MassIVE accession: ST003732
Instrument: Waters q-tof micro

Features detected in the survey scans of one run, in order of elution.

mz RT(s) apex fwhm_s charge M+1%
867.721 430 1.4e3 2 - -
995.333 430 5.6e3 2 1 90
994.333 430 5.6e3 2 - -
722.510 430 1.8e3 11 - -
871.678 430 1.4e3 3 - -
958.781 430 1.6e3 3 - -
888.744 431 4.6e3 2 1 67
886.766 431 2.9e3 3 1 73
760.583 431 1.5e3 6 1 62
978.795 431 2.0e3 3 - -
959.782 431 1.5e3 2 - -
547.472 431 4.9e3 5 - -
548.494 431 1.4e3 1 - -
833.696 432 2.9e3 3 - -
858.733 432 1.6e3 4 - -
979.797 432 1.7e3 2 - -
897.695 432 1.6e3 3 1 56
548.474 432 1.5e3 6 - -
575.504 432 6.7e3 7 1 41
918.755 432 2.4e3 9 1 85
441.300 432 1.6e3 2 - -
884.729 432 1.5e3 3 - -
847.678 433 1.7e3 7 - -
779.694 433 1.5e3 2 - -
894.740 433 1.5e3 2 - -
783.644 433 1.4e3 4 - -
713.558 433 2.1e3 1 - -
1116.857 433 1.7e3 1 - -
603.440 433 1.7e3 3 - -
671.503 433 1.6e3 2 1 49
868.741 433 1.5e3 2 - -
889.673 433 1.4e3 3 - -
237.112 433 3.6e3 2 - -
904.650 433 3.1e3 2 - -
790.561 433 2.8e3 15 - -
384.362 433 2.7e3 29 - -
892.742 433 2.6e3 4 - -
177.164 433 2.6e3 3 - -
781.613 433 2.2e3 2 1 48
109.101 433 1.6e3 4 - -
509.362 433 1.5e3 3 - -
535.375 433 1.5e3 2 - -
259.241 433 1.5e3 2 - -
331.189 433 1.5e3 2 - -
726.660 433 4.7e3 3 1 41
936.776 433 2.3e3 2 1 50
149.133 433 2.2e3 4 - -
203.179 433 2.0e3 4 - -
263.127 433 2.0e3 3 - -
731.614 433 1.9e3 2 - -
163.148 433 1.8e3 4 - -
467.315 433 1.7e3 2 - -
217.195 433 1.7e3 4 - -
834.706 433 1.5e3 3 - -
326.378 433 1.5e3 6 - -
191.180 433 1.4e3 3 - -
778.692 434 2.6e3 4 - -
573.488 434 2.5e3 6 - -
1116.873 434 2.3e3 1 1 80
752.678 434 4.9e3 4 1 38
816.707 434 3.9e3 5 - -
944.766 434 2.0e3 3 1 79
757.635 434 2.0e3 3 1 49
338.342 434 3.5e3 25 - -
727.665 434 2.6e3 3 - -
860.750 434 2.0e3 3 1 59
257.226 434 1.8e3 4 - -
159.116 434 1.7e3 2 - -
189.164 434 1.6e3 4 - -
1030.819 435 4.6e3 5 1 59
175.148 435 1.4e3 3 - -
601.518 435 1.4e3 4 1 60
1156.003 435 5.9e3 2 1 81
1056.836 435 2.9e3 4 1 76
589.495 435 2.9e3 3 1 53
161.132 435 2.5e3 3 - -
135.117 435 2.3e3 4 - -
584.540 435 2.2e3 2 - -
285.257 435 1.9e3 3 - -
147.118 435 1.7e3 2 - -
994.784 435 1.4e3 3 1 80
1004.806 436 1.2e4 3 1 67
680.692 436 4.3e3 2 1 43
968.777 436 1.9e3 3 1 62
1151.051 436 1.6e3 2 1 95
1090.850 436 2.6e3 2 1 84
702.669 436 2.0e3 3 - -
742.654 436 1.6e3 2 - -
874.705 436 1.4e3 3 - -
894.755 437 2.5e3 1 - -
950.753 437 6.1e3 3 1 59
883.753 437 1.9e3 5 1 38
848.680 437 1.7e3 3 - -
976.771 437 5.6e3 3 1 56
842.724 437 5.3e3 3 1 53
1002.788 437 2.2e3 3 - -
1028.796 437 1.7e3 2 - -
601.519 437 1.5e3 3 - -
986.823 437 1.4e3 5 - -
874.679 437 1.4e3 5 - -
